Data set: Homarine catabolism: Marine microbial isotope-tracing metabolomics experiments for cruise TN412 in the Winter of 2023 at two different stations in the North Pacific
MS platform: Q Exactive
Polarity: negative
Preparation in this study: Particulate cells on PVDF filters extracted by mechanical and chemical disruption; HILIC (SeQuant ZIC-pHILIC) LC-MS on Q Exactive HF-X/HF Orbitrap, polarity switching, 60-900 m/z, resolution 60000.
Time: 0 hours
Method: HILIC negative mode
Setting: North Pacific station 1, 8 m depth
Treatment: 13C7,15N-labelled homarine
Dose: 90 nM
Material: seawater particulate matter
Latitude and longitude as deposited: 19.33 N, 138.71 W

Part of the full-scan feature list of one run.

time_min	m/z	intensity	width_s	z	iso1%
11.69	156.943	1.1e5	34	-	-
11.69	310.903	8.5e4	8	-	-
11.69	78.966	7.3e4	11	-	-
11.69	134.972	7.0e4	11	-	-
11.69	116.006	5.6e4	11	-	-
11.69	270.929	4.3e4	6	-	-
11.69	192.951	4.0e4	8	-	-
11.69	364.890	3.6e4	7	-	-
11.71	194.940	1.2e5	12	-	-
11.71	292.892	7.4e4	9	-	-
11.71	406.903	5.6e4	19	-	-
11.71	233.924	5.1e4	12	-	-
11.71	143.034	5.1e4	10	-	-
11.71	150.937	5.0e4	17	-	-
11.71	226.898	3.6e4	8	-	-
11.73	106.040	2.2e5	5	-	-
11.73	212.938	9.0e4	11	-	-
11.73	77.968	8.7e4	16	-	-
11.73	61.027	7.5e4	36	-	-
11.73	109.040	7.3e4	7	-	-
11.73	91.029	6.4e4	8	-	-
11.73	123.961	3.0e4	17	-	-
11.73	107.049	3.0e4	17	-	-
11.74	174.954	2.1e5	12	-	-
11.74	61.001	1.7e5	8	-	-
11.74	286.912	1.5e5	9	-	-
11.74	165.040	1.0e5	10	-	-
11.74	170.996	9.2e4	20	-	-
11.74	235.954	7.8e4	13	-	-
11.74	209.934	5.5e4	13	-	-
11.74	152.970	5.3e4	18	-	-
11.74	234.921	4.6e4	8	-	-
11.76	126.002	6.1e4	13	-	-
11.76	235.121	4.5e4	16	-	-
11.76	187.061	4.1e4	10	-	-
11.76	61.009	3.6e4	8	-	-
11.77	61.115	1.7e5	13	-	-
11.77	79.956	7.1e4	14	-	-
11.77	252.931	4.5e4	17	-	-
11.77	313.931	3.5e4	9	-	-
11.77	114.935	3.1e4	27	-	-
11.77	211.278	3.1e4	22	-	-
11.77	113.060	3.0e4	15	-	-
11.80	143.107	1.6e5	164	-	-
11.80	256.236	5.7e4	59	-	-
11.80	130.027	5.2e4	12	-	-
11.80	199.170	4.0e4	41	-	-
11.80	159.066	3.9e4	21	-	-
11.80	99.044	3.5e4	23	-	-
11.80	189.077	2.7e4	8	-	-
11.82	163.061	3.9e4	9	-	-
11.82	181.958	2.4e4	13	-	-
11.84	106.040	1.4e5	4	-	-
11.84	283.630	3.8e4	20	-	-
11.84	156.939	2.7e4	11	-	-
11.85	211.037	6.0e4	9	-	-
11.85	193.014	3.8e4	7	-	-
11.87	178.036	1.4e5	13	-	-
11.87	187.061	3.5e4	9	-	-
11.87	157.012	3.3e4	17	-	-
11.88	214.934	4.1e4	35	-	-
11.88	167.057	2.5e4	9	-	-
11.90	142.962	3.4e4	8	-	-
11.92	101.023	6.6e4	39	-	-
11.92	138.032	3.5e4	7	-	-
11.92	182.955	2.5e4	8	-	-
11.93	214.081	1.2e5	10	-	-
11.93	188.939	3.8e4	4	-	-
11.95	174.974	3.2e4	13	-	-
11.96	114.935	3.2e4	6	-	-
11.96	226.898	3.0e4	11	-	-
11.98	280.104	4.1e4	10	-	-
11.99	145.050	5.3e4	17	-	-
11.99	148.112	3.6e4	48	-	-
12.01	289.042	9.3e4	11	-	-
12.01	112.998	4.2e4	14	-	-
12.01	206.952	3.5e4	11	-	-
12.01	348.870	2.3e4	8	-	-
12.02	214.080	1.3e5	64	-	-
12.02	237.124	9.9e4	55	-	-
12.02	141.001	8.9e4	45	-	-
12.02	138.019	7.3e4	46	-	-
12.02	329.035	6.4e4	11	-	-
12.02	123.901	6.3e4	83	-	-
12.02	74.024	3.2e4	10	-	-
12.04	167.043	1.3e5	12	-	-
12.04	225.034	6.4e4	10	-	-
12.04	135.970	4.5e4	44	-	-
12.04	339.905	4.4e4	27	-	-
12.04	191.056	4.3e4	6	-	-
12.04	125.899	2.5e4	18	-	-
12.05	289.055	1.3e5	11	-	-
12.05	249.970	1.1e5	103	-	-
12.05	168.015	5.9e4	14	-	-
12.05	185.041	4.6e4	15	-	-
12.05	80.011	3.7e4	19	-	-
12.05	291.007	3.5e4	9	-	-
12.07	331.115	7.1e4	12	-	-
12.08	195.051	6.5e4	11	-	-
12.10	127.050	7.6e4	11	-	-
12.10	98.024	7.0e4	54	-	-
12.10	128.034	6.3e4	18	-	-
12.12	61.027	6.8e4	12	-	-
12.12	157.050	3.0e4	32	-	-
12.12	243.033	2.7e4	7	-	-
12.12	207.036	2.2e4	11	-	-
12.13	117.928	3.5e4	19	-	-
12.13	107.049	2.5e4	7	-	-
12.13	143.034	2.2e4	8	-	-
12.15	61.004	7.6e4	36	-	-
12.15	377.086	3.9e4	8	-	-
12.15	283.630	3.8e4	20	-	-
12.15	212.877	3.4e4	24	-	-
12.15	215.010	3.3e4	21	-	-
12.18	342.113	4.5e4	9	-	-
12.18	211.278	3.8e4	22	-	-
12.19	173.045	6.4e4	15	-	-
12.19	65.013	5.2e4	9	-	-
12.19	346.872	3.7e4	13	-	-
12.19	114.019	3.3e4	9	-	-
12.19	123.963	2.9e4	11	-	-
12.21	61.017	1.3e5	24	-	-
12.21	131.045	6.5e4	11	-	-
12.21	363.091	5.5e4	14	-	-
12.21	91.029	5.4e4	12	-	-
12.22	86.024	4.7e4	29	-	-
12.22	167.057	3.5e4	20	-	-
12.22	182.955	3.2e4	14	-	-
12.22	228.070	2.9e4	17	-	-
12.24	219.051	8.1e4	12	-	-
12.24	363.079	3.6e4	7	-	-
12.24	404.105	3.3e4	7	-	-
12.24	284.268	3.1e4	8	-	-
12.25	61.004	7.6e4	14	-	-
12.27	61.037	4.1e4	19	-	-
12.27	228.932	2.9e4	7	-	-
12.29	148.112	3.6e4	16	-	-
12.29	99.044	3.2e4	28	-	-
12.30	280.906	4.7e4	12	-	-
12.30	235.121	3.4e4	27	-	-
12.32	166.022	2.1e5	16	-	-
12.32	268.071	3.2e4	13	-	-
12.32	322.919	3.2e4	13	-	-
12.32	348.869	2.6e4	12	-	-
12.33	166.028	3.8e4	7	-	-
12.33	188.939	3.5e4	34	-	-
12.33	116.959	2.6e4	9	-	-
12.35	238.949	7.6e4	27	-	-
12.35	61.027	6.6e4	21	-	-
12.35	174.974	3.7e4	32	-	-
12.37	122.967	6.9e4	36	-	-
12.37	181.958	3.6e4	16	-	-
12.38	117.091	6.2e4	63	-	-
12.40	117.928	3.2e4	9	-	-
12.41	346.056	7.5e4	11	-	-
12.43	272.925	3.6e4	16	-	-
12.43	194.939	2.8e4	21	-	-
12.43	174.941	2.7e4	13	-	-
12.43	123.964	2.3e4	16	-	-
12.45	134.981	1.0e5	26	-	-
12.46	61.115	1.5e5	20	-	-
12.46	246.930	7.5e4	27	-	-
12.46	80.011	4.2e4	43	-	-
12.46	264.928	3.5e4	11	-	-
12.46	192.972	3.2e4	8	-	-
12.46	114.935	3.1e4	22	-	-
12.48	188.954	4.3e4	39	-	-
12.48	256.947	4.2e4	30	-	-
12.48	206.952	4.0e4	28	-	-
12.48	141.965	3.9e4	48	-	-
12.48	191.975	2.9e4	15	-	-
12.49	116.928	2.2e5	65	-	-
12.49	180.958	1.9e5	33	-	-
12.49	109.040	4.3e4	11	-	-
12.49	199.170	4.1e4	17	-	-
12.49	195.050	3.5e4	11	-	-
12.49	235.122	2.9e4	10	-	-
12.51	106.040	1.1e5	6	-	-
12.51	162.959	6.1e4	37	-	-
12.51	144.014	3.4e4	8	-	-
12.53	172.976	1.2e5	36	-	-
12.53	198.956	7.7e4	29	-	-
12.53	222.915	4.9e4	35	-	-
12.54	140.965	2.3e5	48	-	-
12.54	104.034	9.7e4	9	-	-
12.54	65.013	4.9e4	10	-	-
12.54	166.957	2.9e4	18	-	-
12.56	148.961	1.2e5	34	-	-
12.56	74.024	6.9e4	24	-	-
12.56	188.056	6.7e4	8	-	-
12.56	61.027	6.7e4	10	-	-
12.56	156.939	3.5e4	16	-	-
12.57	145.050	5.8e4	9	-	-
12.57	284.268	2.9e4	15	-	-
12.57	113.060	2.1e4	8	-	-
12.59	212.018	4.1e4	133	-	-
12.59	142.962	3.8e4	29	-	-
12.59	182.955	2.9e4	7	-	-
12.62	214.048	7.1e4	9	-	-
12.63	174.889	5.4e4	8	-	-
12.63	211.278	3.1e4	15	-	-
12.63	215.010	2.9e4	14	-	-
12.63	134.894	2.5e4	8	-	-
12.67	95.979	1.2e5	53	-	-
12.67	141.001	7.7e4	84	-	-
12.71	61.027	5.4e4	12	-	-
12.71	96.959	3.9e4	42	-	-
12.71	184.001	3.6e4	12	-	-
12.71	165.040	2.2e4	8	-	-
12.73	226.018	1.6e5	13	-	-
12.73	244.017	9.9e4	11	-	-
12.73	291.991	6.0e4	15	-	-
12.73	171.138	5.7e4	42	-	-
12.73	259.994	3.9e4	10	-	-
12.75	202.003	9.1e4	10	-	-
12.75	147.042	8.6e4	8	-	-
12.75	208.020	7.3e4	14	-	-
12.75	152.059	6.0e4	9	-	-
12.75	199.170	4.3e4	24	-	-
12.75	61.010	3.6e4	10	-	-
12.75	86.024	2.9e4	17	-	-
12.76	315.081	1.4e5	7	-	-
12.76	315.070	1.3e5	8	-	-
12.76	337.051	1.1e5	9	-	-
12.76	337.063	6.4e4	6	-	-
12.76	188.023	6.1e4	10	-	-
12.76	151.062	5.9e4	7	-	-
12.76	284.009	5.7e4	15	-	-
12.76	131.082	3.8e4	8	-	-
12.76	355.049	3.4e4	8	-	-
12.76	320.011	2.6e4	6	-	-
12.76	123.965	2.4e4	10	-	-
12.78	61.002	1.4e5	5	-	-
12.78	377.044	4.4e4	9	-	-
12.78	235.121	4.3e4	19	-	-
12.78	148.112	4.0e4	37	-	-
12.78	331.046	3.5e4	7	-	-
12.78	174.088	3.0e4	5	-	-
12.78	299.987	2.5e4	10	-	-
12.79	194.997	8.2e4	13	-	-
12.79	146.024	4.1e4	97	-	-
12.79	135.970	3.7e4	41	-	-
12.81	61.004	5.0e4	8	-	-
12.81	157.011	3.8e4	70	-	-
12.81	226.896	3.0e4	34	-	-
12.84	214.082	1.4e5	26	-	-
12.84	337.907	9.9e4	68	-	-
12.84	283.630	3.6e4	26	-	-
12.85	181.014	8.4e4	13	-	-
12.85	112.984	2.7e4	10	-	-
12.87	131.034	1.7e5	13	-	-
12.87	143.071	3.5e4	9	-	-
12.87	137.023	3.2e4	7	-	-
12.87	165.040	2.2e4	5	-	-
12.88	103.998	2.1e5	98	-	-
12.88	61.005	6.4e4	11	-	-
12.88	141.965	3.6e4	11	-	-
12.88	211.278	3.6e4	29	-	-
12.90	106.040	6.9e4	7	-	-
12.90	123.921	2.2e4	9	-	-
12.93	91.029	4.6e4	6	-	-
12.95	212.876	4.1e4	45	-	-
12.95	167.057	3.0e4	8	-	-
12.96	61.027	6.7e4	6	-	-
12.96	159.029	3.8e4	22	-	-
12.96	99.044	2.3e4	7	-	-
12.98	127.039	2.9e4	4	-	-
12.98	182.955	2.8e4	8	-	-
13.01	172.010	8.9e4	10	-	-
13.01	212.002	4.9e4	11	-	-
13.01	200.953	3.2e4	10	-	-
13.01	187.024	2.8e4	7	-	-
13.02	88.039	5.2e4	9	-	-
13.02	194.004	3.2e4	8	-	-
13.04	161.045	6.8e4	26	-	-
13.06	135.970	3.2e4	19	-	-
13.07	154.011	8.1e4	10	-	-
13.09	61.017	1.6e5	8	-	-
13.09	257.948	2.5e4	5	-	-
13.10	94.037	2.7e4	13	-	-
13.10	123.968	2.5e4	10	-	-
13.12	226.895	2.8e4	38	-	-
13.14	339.905	4.2e4	13	-	-
13.14	112.985	3.6e4	26	-	-
13.15	106.040	2.3e5	6	-	-
13.15	107.035	6.1e4	14	-	-
13.15	86.024	3.4e4	13	-	-
13.15	134.894	3.2e4	9	-	-
13.15	206.937	2.2e4	27	-	-
13.17	146.024	3.6e4	30	-	-
13.17	268.071	3.4e4	9	-	-
13.18	96.959	3.2e4	28	-	-
13.18	114.935	2.4e4	13	-	-
13.20	184.938	4.9e4	10	-	-
13.20	107.049	3.8e4	15	-	-
13.21	191.975	3.7e4	39	-	-
13.23	112.998	2.5e4	5	-	-
13.24	156.939	3.6e4	31	-	-
13.26	200.953	3.5e4	6	-	-
13.26	132.056	3.4e4	13	-	-
13.26	258.944	3.4e4	9	-	-
13.28	61.027	8.0e4	21	-	-
13.28	312.902	2.7e4	10	-	-
13.28	174.940	2.4e4	6	-	-
13.29	171.006	5.6e4	9	-	-
13.29	142.962	5.0e4	28	-	-
13.32	80.011	4.9e4	31	-	-
13.34	214.082	1.3e5	11	-	-
13.34	61.036	6.1e4	31	-	-
13.34	65.013	5.5e4	50	-	-
13.34	199.170	3.8e4	39	-	-
13.35	129.018	5.2e4	16	-	-
13.35	268.071	3.6e4	14	-	-
13.35	235.122	3.0e4	18	-	-
13.35	114.935	2.5e4	7	-	-
13.42	165.019	1.2e5	14	-	-
13.42	323.029	4.5e4	8	-	-
13.42	264.928	3.8e4	20	-	-
13.43	61.017	1.7e5	9	-	-
13.43	159.029	3.4e4	22	-	-
13.43	80.974	2.5e4	8	-	-
13.45	91.029	5.7e4	15	-	-
13.45	283.630	3.5e4	6	-	-
13.45	339.905	2.9e4	19	-	-
13.48	135.970	3.7e4	10	-	-
13.48	114.935	3.6e4	8	-	-
13.48	167.057	2.6e4	12	-	-
13.50	338.896	3.2e4	7	-	-
13.51	61.027	6.0e4	21	-	-
13.51	134.894	2.5e4	14	-	-
13.53	122.967	7.2e4	122	-	-
13.54	94.992	8.3e4	42	-	-
13.54	181.958	4.1e4	36	-	-
13.54	346.877	3.4e4	7	-	-
13.54	228.932	2.7e4	7	-	-
13.54	265.911	2.6e4	11	-	-
13.54	239.950	2.4e4	7	-	-
13.54	123.923	2.2e4	7	-	-
13.56	87.044	1.9e5	14	-	-
13.56	188.939	4.7e4	78	-	-
13.56	199.956	3.0e4	7	-	-
13.57	258.944	2.6e4	6	-	-
13.57	99.044	2.1e4	8	-	-
13.59	61.002	9.9e4	9	-	-
13.59	284.268	2.6e4	20	-	-
13.60	106.040	9.0e4	4	-	-
13.60	188.954	5.4e4	112	-	-
13.60	141.966	4.3e4	37	-	-
13.60	93.017	2.4e4	13	-	-
13.62	145.013	9.7e4	11	-	-
13.62	212.133	5.1e4	50	-	-
13.64	177.040	8.5e4	10	-	-
13.64	141.001	7.2e4	7	-	-
13.64	172.994	4.4e4	10	-	-
13.65	89.023	1.1e5	9	-	-
13.65	78.918	4.1e4	80	-	-
13.67	214.934	6.5e4	77	-	-
13.68	154.995	4.6e4	7	-	-
13.71	61.017	1.2e5	7	-	-
13.71	174.941	3.2e4	10	-	-
13.71	135.970	3.1e4	14	-	-
13.71	268.071	2.5e4	7	-	-
13.73	214.080	1.3e5	74	-	-
13.74	61.036	6.6e4	15	-	-
13.76	76.990	1.4e5	137	-	-
13.76	154.947	3.7e4	18	-	-
13.78	212.018	4.6e4	32	-	-
13.78	141.966	3.9e4	73	-	-
13.78	283.629	3.8e4	17	-	-
13.78	161.009	3.2e4	7	-	-
13.79	169.098	5.4e4	74	-	-
13.79	312.903	3.0e4	7	-	-
13.79	123.970	2.3e4	9	-	-
13.81	109.040	9.3e4	9	-	-
13.81	107.035	8.6e4	8	-	-
13.81	61.027	8.1e4	26	-	-
13.81	92.024	4.4e4	7	-	-
13.81	114.935	3.3e4	13	-	-
13.81	264.928	3.2e4	21	-	-
13.81	156.939	3.2e4	22	-	-
13.81	206.937	2.5e4	8	-	-
13.82	283.638	4.4e4	214	-	-
13.85	61.004	6.3e4	12	-	-
13.87	134.981	1.0e5	79	-	-
13.90	146.024	3.8e4	18	-	-
13.92	131.034	6.8e4	7	-	-
13.92	114.985	2.3e4	18	-	-
13.95	200.953	2.5e4	15	-	-
13.96	246.930	9.6e4	114	-	-
13.96	346.875	3.0e4	7	-	-
13.98	96.969	1.8e5	31	-	-
13.98	179.056	1.2e5	10	-	-
13.98	61.036	8.2e4	33	-	-
13.98	161.045	2.7e4	8	-	-
13.99	143.071	3.2e4	22	-	-
13.99	211.278	3.1e4	13	-	-
14.01	107.035	8.7e4	5	-	-
14.03	157.012	4.1e4	22	-	-
14.03	82.960	3.3e4	18	-	-
14.03	114.019	2.4e4	4	-	-
